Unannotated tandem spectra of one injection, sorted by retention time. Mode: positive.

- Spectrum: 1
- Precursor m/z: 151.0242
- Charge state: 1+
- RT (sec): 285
m/z (Th) | Relative intensity
67.055 | 21
68.049 | 17
79.055 | 21
81.070 | 36
93.070 | 34
95.086 | 60
107.086 | 31
109.065 | 34
109.102 | 31
119.143 | 18
123.081 | 39
151.024 | 100

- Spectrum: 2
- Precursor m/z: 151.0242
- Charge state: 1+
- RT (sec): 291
m/z (Th) | Relative intensity
67.055 | 17
75.081 | 16
81.070 | 41
91.055 | 16
93.070 | 31
95.049 | 19
95.086 | 44
105.070 | 34
107.086 | 26
108.081 | 16
109.065 | 44
109.084 | 31
109.102 | 30
123.080 | 27
142.893 | 19
151.024 | 100

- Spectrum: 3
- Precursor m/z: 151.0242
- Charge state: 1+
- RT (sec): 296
m/z (Th) | Relative intensity
67.055 | 27
81.071 | 39
93.070 | 36
95.049 | 59
95.086 | 53
105.070 | 25
107.086 | 44
108.081 | 24
109.065 | 55
109.085 | 67
109.101 | 44
112.146 | 21
123.081 | 27
128.020 | 25
151.024 | 100

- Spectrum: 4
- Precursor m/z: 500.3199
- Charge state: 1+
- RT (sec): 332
m/z (Th) | Relative intensity
50.902 | 5
70.066 | 17
82.921 | 5
84.045 | 7
86.097 | 18
107.022 | 5
138.055 | 9
215.139 | 9
216.250 | 5
257.851 | 5
262.016 | 6
303.314 | 11
303.348 | 7
325.235 | 12
472.088 | 6
500.323 | 100

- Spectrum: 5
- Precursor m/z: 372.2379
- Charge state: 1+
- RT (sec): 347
m/z (Th) | Relative intensity
57.071 | 7
70.066 | 5
73.048 | 18
74.097 | 100
86.097 | 6
91.058 | 26
131.062 | 4
138.092 | 5
224.253 | 7
240.076 | 5
264.762 | 4
285.009 | 6
286.010 | 19

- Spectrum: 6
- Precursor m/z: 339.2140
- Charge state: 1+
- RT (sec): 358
m/z (Th) | Relative intensity
52.897 | 4
53.049 | 3
79.076 | 4
81.070 | 6
91.890 | 4
109.101 | 6
273.220 | 4
339.215 | 100

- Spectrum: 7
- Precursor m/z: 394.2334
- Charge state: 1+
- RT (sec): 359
m/z (Th) | Relative intensity
57.071 | 9
74.097 | 100
218.203 | 8
243.112 | 4
257.128 | 5
258.113 | 12
285.123 | 39
303.134 | 14
303.321 | 3
304.117 | 3

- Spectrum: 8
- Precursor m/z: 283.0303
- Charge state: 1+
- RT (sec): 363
m/z (Th) | Relative intensity
69.071 | 4
81.070 | 5
85.066 | 6
93.070 | 4
95.086 | 9
97.065 | 3
99.081 | 3
107.086 | 4
111.081 | 4
121.101 | 4
133.102 | 4
135.116 | 5
217.151 | 12
266.999 | 12
268.978 | 100

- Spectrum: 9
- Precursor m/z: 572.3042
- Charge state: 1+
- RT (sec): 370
m/z (Th) | Relative intensity
72.081 | 4
86.097 | 15
267.815 | 5
280.830 | 4
369.224 | 14
452.265 | 5
572.303 | 100

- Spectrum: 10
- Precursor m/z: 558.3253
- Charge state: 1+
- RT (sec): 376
m/z (Th) | Relative intensity
84.093 | 5
86.097 | 12
95.110 | 5
126.055 | 5
241.860 | 5
303.328 | 5
558.324 | 100

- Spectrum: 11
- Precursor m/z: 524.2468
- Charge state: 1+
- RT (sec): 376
m/z (Th) | Relative intensity
126.055 | 6
138.055 | 4
155.032 | 8
204.086 | 5
224.051 | 3
226.069 | 16
244.079 | 100
303.156 | 20
524.244 | 78

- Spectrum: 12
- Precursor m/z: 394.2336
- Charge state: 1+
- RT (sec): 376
m/z (Th) | Relative intensity
57.071 | 9
74.097 | 100
257.128 | 11
258.112 | 7
303.134 | 10
304.117 | 16

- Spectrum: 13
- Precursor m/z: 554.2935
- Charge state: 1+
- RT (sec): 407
m/z (Th) | Relative intensity
62.911 | 5
192.812 | 6
236.832 | 6
237.829 | 5
303.332 | 8
351.215 | 14
554.291 | 100

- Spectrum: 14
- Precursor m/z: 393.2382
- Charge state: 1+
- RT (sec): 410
m/z (Th) | Relative intensity
57.071 | 12
74.097 | 100
96.132 | 5
109.983 | 5
188.107 | 14
218.916 | 12
218.941 | 12
256.134 | 29
284.128 | 16
302.137 | 25
303.315 | 7
370.071 | 6

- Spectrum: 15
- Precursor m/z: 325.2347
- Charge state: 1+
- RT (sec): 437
m/z (Th) | Relative intensity
81.070 | 6
95.936 | 3
98.136 | 3
109.101 | 5
121.101 | 3
121.163 | 3
177.834 | 3
207.046 | 10
222.068 | 5
264.715 | 3
307.190 | 5
325.235 | 100

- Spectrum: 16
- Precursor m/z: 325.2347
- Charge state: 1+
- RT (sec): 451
m/z (Th) | Relative intensity
62.026 | 6
64.892 | 7
81.070 | 11
92.105 | 6
93.070 | 9
95.086 | 7
102.912 | 6
105.071 | 8
172.025 | 6
219.971 | 15
325.235 | 100

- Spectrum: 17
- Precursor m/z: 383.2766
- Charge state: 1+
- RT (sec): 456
m/z (Th) | Relative intensity
74.097 | 20
75.100 | 5
303.330 | 7
303.906 | 5
383.278 | 100

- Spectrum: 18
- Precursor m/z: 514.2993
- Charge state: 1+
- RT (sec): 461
m/z (Th) | Relative intensity
126.055 | 17
138.055 | 12
221.944 | 13
226.067 | 8
394.256 | 11
514.296 | 100

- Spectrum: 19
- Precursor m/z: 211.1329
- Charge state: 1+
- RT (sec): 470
m/z (Th) | Relative intensity
67.055 | 15
71.050 | 15
81.071 | 16
91.055 | 15
93.070 | 14
95.086 | 25
107.086 | 19
109.101 | 37
111.044 | 19
111.081 | 25
119.086 | 22
121.102 | 34
123.081 | 100
125.097 | 18
133.101 | 26
135.117 | 27
137.096 | 45
151.111 | 15
153.091 | 73
175.148 | 31
193.158 | 19
211.132 | 67

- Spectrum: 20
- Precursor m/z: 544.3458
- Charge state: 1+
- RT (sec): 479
m/z (Th) | Relative intensity
74.097 | 17
134.850 | 4
138.055 | 11
161.841 | 5
219.233 | 13
240.083 | 11
303.335 | 5
544.348 | 100

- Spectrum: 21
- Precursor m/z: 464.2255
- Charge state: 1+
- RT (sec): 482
m/z (Th) | Relative intensity
74.097 | 5
113.088 | 4
145.165 | 5
217.166 | 17
224.054 | 8
226.069 | 27
244.079 | 100
263.857 | 5
303.344 | 7
319.348 | 6
464.228 | 4

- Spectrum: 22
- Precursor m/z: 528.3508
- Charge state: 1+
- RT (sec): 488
m/z (Th) | Relative intensity
70.941 | 46
74.097 | 58
99.947 | 47
168.207 | 48
175.006 | 64
240.083 | 80
303.323 | 100

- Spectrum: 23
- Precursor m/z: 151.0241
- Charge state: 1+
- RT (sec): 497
m/z (Th) | Relative intensity
57.070 | 25
67.055 | 45
81.070 | 58
91.055 | 31
93.070 | 37
95.050 | 33
95.086 | 100
105.070 | 82
107.086 | 43
109.065 | 83
109.101 | 67
123.081 | 52
128.019 | 38
151.024 | 88

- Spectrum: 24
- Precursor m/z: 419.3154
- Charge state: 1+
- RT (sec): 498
m/z (Th) | Relative intensity
57.071 | 52
71.048 | 6
71.086 | 100
85.102 | 48
149.023 | 98
217.157 | 31
217.183 | 13
303.321 | 14
388.659 | 7

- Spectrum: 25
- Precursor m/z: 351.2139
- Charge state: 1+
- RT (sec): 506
m/z (Th) | Relative intensity
102.940 | 3
218.985 | 11
240.001 | 4
333.204 | 12
351.213 | 100

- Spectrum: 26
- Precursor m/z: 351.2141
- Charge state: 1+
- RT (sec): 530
m/z (Th) | Relative intensity
303.331 | 11
333.204 | 6
334.277 | 6
351.214 | 100

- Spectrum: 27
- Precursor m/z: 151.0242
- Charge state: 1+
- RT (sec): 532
m/z (Th) | Relative intensity
67.055 | 58
81.070 | 89
91.054 | 27
93.070 | 31
95.049 | 46
95.086 | 84
105.070 | 84
107.086 | 53
109.065 | 63
109.101 | 32
123.080 | 43
123.116 | 49
128.019 | 50
133.101 | 36
151.024 | 100

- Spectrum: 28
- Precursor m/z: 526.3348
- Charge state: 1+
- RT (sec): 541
m/z (Th) | Relative intensity
105.074 | 3
189.185 | 3
215.996 | 6
217.243 | 12
240.084 | 9
303.339 | 5
309.240 | 4
392.277 | 11
526.335 | 100

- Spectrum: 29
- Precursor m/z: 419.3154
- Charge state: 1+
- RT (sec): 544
m/z (Th) | Relative intensity
57.071 | 47
71.086 | 100
85.102 | 46
114.965 | 6
149.023 | 83
219.786 | 18
349.018 | 6

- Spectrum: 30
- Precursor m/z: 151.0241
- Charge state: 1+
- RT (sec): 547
m/z (Th) | Relative intensity
67.055 | 67
81.035 | 25
81.070 | 93
91.055 | 30
93.070 | 29
95.086 | 84
105.070 | 94
107.086 | 48
109.065 | 69
109.101 | 38
112.041 | 25
123.080 | 45
128.020 | 54
138.836 | 24
146.030 | 24
151.024 | 100

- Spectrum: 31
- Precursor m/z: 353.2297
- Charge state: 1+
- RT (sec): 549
m/z (Th) | Relative intensity
74.097 | 12
104.907 | 6
242.292 | 5
353.230 | 100

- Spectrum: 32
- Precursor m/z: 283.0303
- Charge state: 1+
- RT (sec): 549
m/z (Th) | Relative intensity
67.055 | 5
95.086 | 4
109.102 | 3
111.081 | 3
133.102 | 3
217.244 | 11
217.270 | 8
266.999 | 16
268.978 | 100

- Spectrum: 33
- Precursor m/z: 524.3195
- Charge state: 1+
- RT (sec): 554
m/z (Th) | Relative intensity
126.055 | 4
160.857 | 3
211.232 | 4
240.085 | 5
390.262 | 10
524.319 | 100

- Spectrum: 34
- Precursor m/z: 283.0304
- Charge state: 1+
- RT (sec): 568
m/z (Th) | Relative intensity
69.071 | 4
79.055 | 3
81.070 | 4
93.071 | 3
95.086 | 4
265.808 | 3
267.000 | 12
268.978 | 100

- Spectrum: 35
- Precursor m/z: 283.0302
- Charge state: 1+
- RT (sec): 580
m/z (Th) | Relative intensity
60.982 | 3
68.885 | 4
69.070 | 6
81.070 | 4
95.086 | 5
97.066 | 3
131.086 | 3
265.180 | 13
267.000 | 15
268.978 | 100

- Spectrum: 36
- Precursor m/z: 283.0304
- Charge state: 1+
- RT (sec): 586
m/z (Th) | Relative intensity
95.086 | 5
119.128 | 4
136.122 | 4
147.819 | 4
159.120 | 4
192.866 | 4
193.967 | 4
223.168 | 5
267.000 | 19
268.978 | 100

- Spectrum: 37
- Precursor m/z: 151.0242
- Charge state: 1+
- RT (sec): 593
m/z (Th) | Relative intensity
67.055 | 54
79.055 | 26
81.070 | 92
95.050 | 38
95.086 | 89
100.025 | 34
105.070 | 100
109.065 | 84
109.102 | 49
123.081 | 61
128.019 | 36
151.024 | 90

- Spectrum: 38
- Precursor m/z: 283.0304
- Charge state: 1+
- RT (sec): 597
m/z (Th) | Relative intensity
78.043 | 4
81.070 | 4
94.043 | 4
119.086 | 5
174.879 | 4
220.117 | 9
267.000 | 14
268.978 | 100

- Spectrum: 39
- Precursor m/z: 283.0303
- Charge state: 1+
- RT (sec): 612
m/z (Th) | Relative intensity
53.924 | 4
95.086 | 5
118.870 | 5
219.103 | 15
266.999 | 17
268.978 | 100

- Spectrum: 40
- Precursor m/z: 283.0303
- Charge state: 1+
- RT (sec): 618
m/z (Th) | Relative intensity
51.986 | 5
81.070 | 4
89.900 | 4
109.102 | 6
115.079 | 4
168.204 | 4
222.145 | 7
267.000 | 12
268.978 | 100

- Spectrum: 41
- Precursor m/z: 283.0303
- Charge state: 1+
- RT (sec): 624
m/z (Th) | Relative intensity
69.070 | 5
85.878 | 5
220.802 | 12
266.999 | 14
268.978 | 100

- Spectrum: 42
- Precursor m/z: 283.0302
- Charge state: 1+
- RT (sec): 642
m/z (Th) | Relative intensity
50.996 | 5
69.070 | 5
93.070 | 4
125.829 | 6
218.105 | 17
267.000 | 18
268.978 | 100

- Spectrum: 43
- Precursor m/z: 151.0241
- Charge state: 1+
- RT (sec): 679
m/z (Th) | Relative intensity
55.055 | 28
67.055 | 86
81.070 | 93
91.055 | 48
93.070 | 63
95.050 | 34
95.086 | 97
100.025 | 40
105.071 | 100
107.086 | 38
109.065 | 65
109.102 | 61
118.035 | 41
123.080 | 52
128.019 | 83
133.101 | 58
146.030 | 32
151.025 | 91

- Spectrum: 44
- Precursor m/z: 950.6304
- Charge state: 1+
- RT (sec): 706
m/z (Th) | Relative intensity
97.055 | 4
100.112 | 24
225.819 | 4
251.177 | 4
283.203 | 6
305.182 | 8
322.211 | 7
390.271 | 24
436.277 | 14
449.309 | 8
545.367 | 10
562.394 | 41
630.456 | 32
676.467 | 21
741.562 | 10
785.551 | 32
950.630 | 100

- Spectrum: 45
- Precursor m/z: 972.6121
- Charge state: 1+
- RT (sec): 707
m/z (Th) | Relative intensity
189.097 | 5
293.159 | 6
316.196 | 14
337.149 | 5
390.272 | 8
420.321 | 4
449.312 | 4
450.232 | 5
471.291 | 5
478.245 | 4
515.407 | 4
556.382 | 5
562.406 | 4
577.331 | 6
591.216 | 4
630.455 | 11
711.469 | 5
817.194 | 4
972.612 | 100

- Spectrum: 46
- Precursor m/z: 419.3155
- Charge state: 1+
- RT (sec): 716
m/z (Th) | Relative intensity
57.071 | 53
71.086 | 100
85.102 | 59
149.023 | 88

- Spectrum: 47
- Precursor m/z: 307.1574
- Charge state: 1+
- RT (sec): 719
m/z (Th) | Relative intensity
95.086 | 5
197.011 | 32
198.991 | 19
210.990 | 11
213.007 | 56
214.986 | 55
224.263 | 8
225.043 | 17
229.001 | 100
230.980 | 9
232.042 | 8
232.997 | 16
233.047 | 24
239.059 | 14
241.037 | 18
247.012 | 37
255.053 | 12
257.033 | 20
267.091 | 6
275.043 | 11
289.108 | 27
307.157 | 14

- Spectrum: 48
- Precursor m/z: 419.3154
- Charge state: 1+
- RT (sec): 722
m/z (Th) | Relative intensity
57.071 | 54
59.911 | 5
71.086 | 100
85.102 | 53
149.023 | 84
232.852 | 5

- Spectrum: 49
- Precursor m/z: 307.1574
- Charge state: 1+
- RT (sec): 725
m/z (Th) | Relative intensity
81.070 | 7
194.996 | 4
197.011 | 22
198.991 | 16
213.006 | 38
214.986 | 49
225.043 | 16
229.001 | 100
230.979 | 4
231.018 | 4
232.996 | 14
233.045 | 9
239.058 | 13
241.037 | 14
247.011 | 28
255.053 | 12
257.032 | 17
267.090 | 6
275.042 | 7
289.108 | 11
303.324 | 4
307.157 | 13

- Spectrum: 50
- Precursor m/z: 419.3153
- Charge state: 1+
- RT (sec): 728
m/z (Th) | Relative intensity
57.071 | 50
71.086 | 100
85.102 | 57
149.024 | 96
235.033 | 5

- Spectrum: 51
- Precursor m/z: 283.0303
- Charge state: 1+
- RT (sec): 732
m/z (Th) | Relative intensity
57.071 | 11
69.071 | 8
70.046 | 6
81.071 | 10
95.086 | 8
197.134 | 7
224.274 | 12
244.071 | 7
249.173 | 6
267.001 | 22
268.977 | 100
269.004 | 9

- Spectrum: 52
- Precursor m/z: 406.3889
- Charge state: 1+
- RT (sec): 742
m/z (Th) | Relative intensity
57.070 | 7
74.097 | 100
196.981 | 5
217.108 | 13
217.134 | 12
279.727 | 4
303.315 | 6

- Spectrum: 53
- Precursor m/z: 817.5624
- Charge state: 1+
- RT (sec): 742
m/z (Th) | Relative intensity
74.097 | 12
91.058 | 5
184.073 | 4
191.105 | 5
224.281 | 5
226.245 | 5
370.860 | 6
451.210 | 10
465.226 | 11
466.232 | 7
495.272 | 8
538.258 | 27
539.265 | 100
570.819 | 4
591.493 | 17
817.562 | 31

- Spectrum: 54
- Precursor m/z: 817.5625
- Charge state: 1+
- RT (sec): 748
m/z (Th) | Relative intensity
59.917 | 5
74.097 | 7
91.058 | 5
213.264 | 5
217.124 | 28
303.339 | 10
340.077 | 5
353.265 | 8
400.653 | 5
411.370 | 5
451.211 | 12
465.227 | 15
466.236 | 6
477.266 | 5
495.278 | 8
538.257 | 30
539.174 | 5
539.266 | 100
591.497 | 16
614.415 | 5
776.933 | 6
817.560 | 34

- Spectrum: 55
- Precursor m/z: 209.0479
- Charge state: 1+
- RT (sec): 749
m/z (Th) | Relative intensity
105.052 | 66
165.060 | 77
201.143 | 61
203.937 | 100

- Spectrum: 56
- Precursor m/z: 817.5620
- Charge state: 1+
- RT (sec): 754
m/z (Th) | Relative intensity
74.097 | 4
91.058 | 9
177.156 | 5
222.812 | 5
238.787 | 5
256.175 | 5
303.315 | 14
303.353 | 8
342.006 | 4
343.179 | 5
343.888 | 5
353.264 | 8
451.211 | 11
465.227 | 9
495.279 | 10
538.256 | 32
539.265 | 100
591.491 | 15
780.532 | 5
817.558 | 27

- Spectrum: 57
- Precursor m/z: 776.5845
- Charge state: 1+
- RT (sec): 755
m/z (Th) | Relative intensity
68.051 | 5
74.097 | 100
216.993 | 35
303.327 | 11
625.091 | 6

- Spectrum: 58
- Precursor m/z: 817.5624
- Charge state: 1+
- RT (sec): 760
m/z (Th) | Relative intensity
69.071 | 5
74.097 | 10
184.038 | 5
224.265 | 6
306.126 | 5
417.302 | 5
451.214 | 11
465.227 | 16
495.276 | 9
538.258 | 32
539.266 | 100
591.493 | 16
817.564 | 36

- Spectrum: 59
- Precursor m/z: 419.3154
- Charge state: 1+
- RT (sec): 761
m/z (Th) | Relative intensity
57.071 | 57
71.086 | 100
85.102 | 50
104.858 | 5
149.023 | 91
303.338 | 13
354.978 | 5

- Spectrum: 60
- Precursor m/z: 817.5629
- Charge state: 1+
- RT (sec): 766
m/z (Th) | Relative intensity
73.048 | 4
74.097 | 10
102.097 | 4
230.993 | 5
303.339 | 11
353.269 | 5
451.212 | 12
465.230 | 10
466.234 | 7
477.264 | 6
495.275 | 8
538.257 | 35
539.265 | 100
568.331 | 5
591.492 | 11
817.565 | 33

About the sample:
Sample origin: Calothrix sp. PCC 6303
Instrument: Q Exactive HF
Preparation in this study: Shaking flask cultures centrifuged; supernatant extracted by SPE, cell pellet extracted with 80% methanol; Q Exactive HF non-targeted LC-MS/MS.
Setting: shaking flask culture
Extract: solid phase extraction
Material: culture supernatant
Data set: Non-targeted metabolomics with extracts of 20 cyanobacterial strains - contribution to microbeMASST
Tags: Cyanobacteria, Non-targeted metabolomics
Repository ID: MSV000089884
